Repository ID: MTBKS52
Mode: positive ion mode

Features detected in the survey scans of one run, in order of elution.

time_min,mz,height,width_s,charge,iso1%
17.74,705.694,2.3e1,5,-,-
17.74,508.935,2.0e1,4,-,-
17.74,682.736,1.9e1,5,-,-
17.74,530.462,1.7e1,6,-,-
17.74,1174.699,1.6e1,5,-,-
17.75,562.532,5.5e1,8,1,57
17.75,630.589,5.1e1,10,-,-
17.75,401.937,4.8e1,5,-,-
17.75,577.540,4.8e1,8,-,-
17.75,672.632,4.2e1,6,-,-
17.75,675.649,3.6e1,7,-,-
17.75,1314.761,3.6e1,3,-,-
17.75,215.126,3.0e1,14,-,-
17.75,629.569,2.9e1,10,-,-
17.75,597.613,2.8e1,8,-,-
17.75,446.879,2.1e1,3,-,-
17.75,641.578,2.1e1,6,-,-
17.75,1179.761,2.0e1,5,-,-
17.75,1076.770,1.9e1,6,-,-
17.75,1489.746,1.6e1,3,-,-
17.76,638.644,5.9e1,4,-,-
17.76,676.668,5.8e1,7,-,-
17.76,536.516,5.2e1,8,1,51
17.76,607.599,4.5e1,5,-,-
17.76,635.630,4.1e1,5,-,-
17.76,553.544,4.1e1,8,-,-
17.76,661.639,3.9e1,3,-,-
17.76,666.694,3.8e1,4,-,-
17.76,560.513,3.5e1,12,-,-
17.76,698.643,2.9e1,8,-,-
17.76,525.511,2.9e1,6,-,-
17.76,721.570,2.7e1,5,-,-
17.76,512.514,2.7e1,4,-,-
17.76,498.500,2.3e1,4,-,-
17.76,756.733,1.9e1,5,-,-
17.76,542.570,1.9e1,5,-,-
17.77,538.526,5.6e1,9,1,49
17.77,690.669,4.2e1,5,-,-
17.77,609.609,4.2e1,6,-,-
17.77,627.560,3.3e1,3,-,-
17.77,640.586,3.2e1,4,-,-
17.77,549.511,3.2e1,9,-,-
17.77,730.720,2.8e1,5,-,-
17.77,570.594,2.6e1,8,-,-
17.77,494.466,2.3e1,5,-,-
17.77,541.551,2.0e1,3,-,-
17.77,902.735,1.8e1,3,-,-
17.77,780.874,1.7e1,3,-,-
17.78,550.533,5.6e1,6,-,-
17.78,600.535,3.8e1,6,-,-
17.78,603.550,3.7e1,5,-,-
17.78,803.802,2.0e1,7,-,-
17.78,748.764,1.9e1,4,-,-
17.78,548.516,4.5e1,6,-,-
17.78,546.505,3.5e1,6,-,-
17.78,496.488,2.9e1,4,-,-
17.79,660.638,6.0e1,9,-,-
17.79,674.647,4.3e1,4,-,-
17.79,642.586,3.8e1,7,-,-
17.79,229.140,3.1e1,7,-,-
17.79,625.537,1.8e1,3,-,-
17.82,152.954,3.8e1,2,-,-
17.83,117.959,4.9e1,3,-,-
17.83,240.886,3.8e1,5,-,-
17.83,360.813,3.6e1,2,-,-
17.83,370.830,4.3e1,3,-,-
17.83,183.967,3.9e1,5,-,-
17.83,215.888,2.8e1,5,-,-
17.83,502.708,2.2e1,5,-,-
17.84,358.812,5.2e1,4,-,-
17.84,440.743,1.2e1,4,-,-
17.85,283.913,3.1e1,3,-,-
17.85,260.892,2.8e1,5,-,-
17.85,158.001,1.9e1,4,-,-
17.87,425.761,4.1e1,6,-,-
17.87,139.469,2.1e1,5,-,-
17.88,396.743,6.0e1,4,-,-
17.88,217.867,3.7e1,3,-,-
17.88,314.814,3.7e1,3,-,-
17.88,525.685,3.3e1,3,-,-
17.88,255.914,3.0e1,6,-,-
17.88,426.750,2.7e1,4,-,-
17.88,214.890,2.2e1,6,-,-
17.88,441.750,2.0e1,4,-,-
17.88,479.710,1.9e1,4,-,-
17.89,172.958,5.8e1,3,-,-
17.89,174.956,3.4e1,4,-,-
17.89,446.715,3.2e1,3,-,-
17.89,217.861,2.6e1,5,-,-
17.89,131.931,5.4e1,2,-,-
17.89,370.836,4.4e1,4,-,-
17.89,458.733,4.3e1,3,-,-
17.89,293.858,2.4e1,5,-,-
17.90,199.982,4.6e1,2,-,-
17.90,124.957,2.9e1,3,-,-
17.91,112.960,4.7e1,10,-,-
17.91,138.995,2.0e1,5,-,-
17.91,163.993,1.9e1,7,-,-
17.92,171.995,6.0e1,10,-,-
17.92,169.981,5.8e1,4,-,-
